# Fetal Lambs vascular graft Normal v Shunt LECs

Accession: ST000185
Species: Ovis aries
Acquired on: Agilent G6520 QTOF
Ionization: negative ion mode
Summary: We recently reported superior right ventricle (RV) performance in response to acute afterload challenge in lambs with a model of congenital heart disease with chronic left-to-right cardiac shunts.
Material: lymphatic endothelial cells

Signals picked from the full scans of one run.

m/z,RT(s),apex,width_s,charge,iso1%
255.264,18,6.8e3,8,1,24
172.981,19,5.9e3,7,-,-
283.299,20,4.1e3,7,1,22
143.126,20,2.7e3,13,-,-
171.162,20,2.5e3,13,-,-
157.144,22,6.9e3,13,-,-
232.951,40,2.5e3,9,-,-
249.003,43,2.0e4,7,-,-
154.968,47,4.4e3,22,-,-
207.095,52,6.4e3,10,-,-
157.144,54,7.5e3,21,1,12
172.981,56,6.2e3,12,-,-
232.955,62,2.6e3,11,-,-
143.128,63,2.7e3,33,-,-
154.969,74,4.5e3,7,-,-
207.100,82,6.8e3,10,-,-
171.163,87,3.0e3,18,-,-
175.064,88,1.3e4,15,1,13
157.144,88,7.0e3,25,1,14
143.126,89,2.7e3,15,-,-
207.094,90,6.7e3,15,-,-
154.967,91,4.8e3,15,-,-
157.132,101,7.6e3,16,-,-
171.147,101,2.6e3,16,-,-
255.244,103,6.6e3,19,-,-
283.277,104,4.3e3,13,-,-
207.081,107,7.0e3,8,-,-
175.052,109,2.1e4,19,1,13
172.967,113,1.1e4,12,-,-
154.955,113,7.7e3,16,-,-
563.542,123,6.6e3,12,-,-
223.027,123,4.1e3,5,-,-
623.561,123,2.9e3,8,-,-
426.352,123,2.4e3,12,-,-
59.016,124,4.7e3,22,-,-
239.061,125,4.4e3,8,-,-
313.078,125,2.8e3,11,-,-
563.329,126,4.1e3,18,-,-
165.041,126,3.3e3,11,-,-
381.226,126,3.0e3,8,-,-
